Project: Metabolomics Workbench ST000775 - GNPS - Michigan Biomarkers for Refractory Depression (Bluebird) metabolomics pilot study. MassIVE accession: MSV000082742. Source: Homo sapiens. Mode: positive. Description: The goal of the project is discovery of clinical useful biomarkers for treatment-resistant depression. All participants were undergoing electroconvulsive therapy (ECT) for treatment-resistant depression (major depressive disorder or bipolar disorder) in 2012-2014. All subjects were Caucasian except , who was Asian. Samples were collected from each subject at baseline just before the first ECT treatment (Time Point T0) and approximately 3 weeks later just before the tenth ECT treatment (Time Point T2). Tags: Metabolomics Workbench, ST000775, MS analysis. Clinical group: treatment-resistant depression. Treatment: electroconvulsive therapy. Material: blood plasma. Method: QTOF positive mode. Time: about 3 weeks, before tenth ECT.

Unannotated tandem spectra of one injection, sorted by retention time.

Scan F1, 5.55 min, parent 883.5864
(184.0734) 155;
(689.5575) 999;
(883.5906) 172

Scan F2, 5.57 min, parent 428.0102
(165.0984) 999;
(234.2059) 183;
(411.1795) 728;
(411.3555) 485

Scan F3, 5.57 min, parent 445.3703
(139.0783) 28;
(165.0873) 33;
(175.1123) 30;
(177.0924) 28;
(179.0717) 54;
(203.1109) 37;
(399.3572) 30;
(400.3555) 245;
(410.3600) 28;
(417.3678) 34;
(427.3637) 36;
(428.3556) 875;
(445.3751) 999

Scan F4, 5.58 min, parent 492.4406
(59.0710) 24;
(163.1110) 52;
(165.0879) 79;
(195.0343) 57;
(251.0341) 73;
(251.0522) 190;
(298.2384) 71;
(307.1092) 333;
(307.1358) 36;
(363.1698) 570;
(363.2021) 20;
(418.3521) 84;
(419.2338) 538;
(429.3596) 330;
(429.3814) 342;
(431.3394) 96;
(475.2934) 552;
(492.4441) 999

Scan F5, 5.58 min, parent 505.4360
(59.0625) 999;
(165.0928) 113;
(167.0701) 191;
(179.0711) 40;
(195.0363) 52;
(203.1044) 42;
(427.3516) 123;
(428.3748) 46;
(430.3583) 154;
(445.3537) 94;
(445.3632) 60;
(445.3871) 139;
(447.3832) 94;
(447.3965) 47;
(457.3570) 64;
(470.3264) 64;
(487.3780) 48;
(505.4369) 902

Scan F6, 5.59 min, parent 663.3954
(217.0163) 999;
(469.3629) 462;
(603.4207) 36;
(663.3951) 565

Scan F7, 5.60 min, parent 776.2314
(184.0743) 54;
(223.0630) 57;
(266.9987) 70;
(281.0497) 230;
(297.0818) 68;
(341.0161) 191;
(355.0703) 456;
(371.0998) 442;
(389.1122) 26;
(429.0900) 213;
(445.1171) 224;
(503.1091) 150;
(519.1395) 50;
(593.4532) 147;
(717.4473) 151;
(730.5370) 37;
(741.1968) 148;
(776.2295) 999

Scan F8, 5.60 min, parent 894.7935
(165.0922) 38;
(184.0727) 152;
(429.3723) 968;
(430.3763) 999;
(431.3537) 201;
(448.3956) 44;
(615.5158) 32;
(894.7889) 88

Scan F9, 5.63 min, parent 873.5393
(59.0632) 43;
(195.0348) 83;
(253.0892) 321;
(327.2864) 96;
(506.2534) 59;
(559.2867) 67;
(613.5181) 999;
(679.3641) 313;
(730.5222) 75;
(749.5676) 44;
(752.5339) 56;
(753.5478) 65;
(774.5526) 108;
(774.5728) 94;
(813.5343) 93;
(814.4982) 52;
(829.5330) 75;
(873.5427) 296

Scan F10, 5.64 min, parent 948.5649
(184.0744) 107;
(754.5358) 999;
(948.5640) 283

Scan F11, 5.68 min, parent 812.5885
(184.0735) 120;
(618.1841) 50;
(754.5378) 999;
(812.5814) 415

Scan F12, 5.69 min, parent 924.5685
(184.0733) 119;
(730.5368) 999;
(924.5673) 270

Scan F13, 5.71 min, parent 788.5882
(184.0739) 156;
(730.5378) 999;
(788.5883) 244

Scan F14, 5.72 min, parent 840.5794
(184.0742) 111;
(781.5583) 130;
(782.5594) 999

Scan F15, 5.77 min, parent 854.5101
(184.0736) 999;
(577.5195) 745;
(794.4998) 47;
(837.5527) 90;
(851.8275) 46

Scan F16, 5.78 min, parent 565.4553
(59.0629) 191;
(116.9697) 71;
(165.0882) 50;
(195.0360) 279;
(268.9444) 90;
(268.9573) 31;
(311.0066) 132;
(328.9996) 65;
(371.0536) 999;
(401.3886) 60;
(429.3743) 319;
(489.3875) 405;
(489.4183) 105;
(565.4545) 420

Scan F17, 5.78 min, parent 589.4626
(59.0625) 118;
(163.1131) 29;
(165.0933) 58;
(395.0684) 45;
(429.3581) 85;
(429.3774) 237;
(429.4003) 47;
(447.3945) 166;
(469.0546) 74;
(533.3552) 62;
(554.4092) 59;
(554.4349) 102;
(554.4802) 43;
(571.4650) 43;
(572.3976) 32;
(572.4334) 460;
(572.4776) 103;
(589.4547) 999

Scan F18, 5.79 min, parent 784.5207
(124.9962) 36;
(184.0721) 991;
(185.0793) 141;
(186.0801) 118;
(203.1456) 57;
(219.1751) 999;
(726.5446) 35;
(728.4562) 134;
(741.4373) 35;
(757.5540) 40;
(767.5485) 58;
(780.5416) 54;
(780.5679) 36;
(782.0723) 63

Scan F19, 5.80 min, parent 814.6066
(184.0741) 136;
(756.5522) 999;
(814.6014) 168

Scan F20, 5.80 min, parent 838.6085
(184.0738) 146;
(780.5531) 999;
(838.6030) 178

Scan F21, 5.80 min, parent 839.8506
(184.0733) 130;
(780.5563) 59;
(781.5577) 999

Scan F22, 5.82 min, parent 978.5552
(116.9661) 100;
(184.0725) 77;
(195.0349) 999;
(725.5626) 34;
(778.5303) 36;
(780.5409) 99;
(783.5533) 48;
(784.5790) 493;
(802.5508) 72;
(874.5404) 63;
(918.4819) 249

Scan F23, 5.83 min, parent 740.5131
(146.9842) 258;
(184.0745) 911;
(535.4882) 177;
(551.5028) 539;
(557.4307) 301;
(557.4627) 382;
(557.4957) 301;
(557.5140) 181;
(599.5095) 499;
(666.4624) 66;
(681.4132) 200;
(681.4619) 699;
(681.5026) 532;
(703.5641) 999;
(703.5988) 135;
(722.2365) 137;
(725.5457) 206;
(725.5788) 667

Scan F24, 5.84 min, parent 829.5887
(124.9955) 106;
(146.9816) 96;
(184.0731) 999;
(185.0790) 61;
(573.4907) 54;
(645.4997) 87;
(646.4919) 585;
(670.4890) 59;
(703.5876) 163;
(730.5310) 113;
(730.5590) 148;
(757.5521) 156;
(769.4710) 142;
(770.4659) 234;
(770.4950) 473;
(771.5815) 142;
(778.5434) 63;
(826.9152) 49

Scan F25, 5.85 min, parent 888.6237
(184.0739) 109;
(830.5683) 999;
(888.6202) 167

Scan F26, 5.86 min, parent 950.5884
(184.0745) 108;
(756.5512) 999;
(950.5828) 244

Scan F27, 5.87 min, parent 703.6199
(86.0980) 54;
(125.0004) 127;
(184.0737) 999;
(184.8513) 69;
(184.8652) 50;
(184.9627) 102;
(185.0678) 106;
(185.1691) 87;
(502.4975) 31;
(685.5632) 250;
(701.3224) 120

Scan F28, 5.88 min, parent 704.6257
(86.0981) 39;
(125.0004) 96;
(184.0739) 999;
(184.8503) 33;
(184.9637) 84;
(185.0763) 427;
(686.5675) 171;
(702.3221) 91

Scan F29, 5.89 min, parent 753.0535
(184.0734) 475;
(478.3185) 30;
(542.4932) 234;
(619.4685) 154;
(666.4857) 328;
(667.5093) 40;
(703.5779) 743;
(704.5594) 31;
(704.5813) 36;
(725.5555) 999;
(726.5565) 63;
(743.4430) 63;
(743.4645) 47;
(753.0531) 184

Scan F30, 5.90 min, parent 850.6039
(184.0738) 125;
(703.5787) 31;
(792.5544) 999;
(850.5980) 233
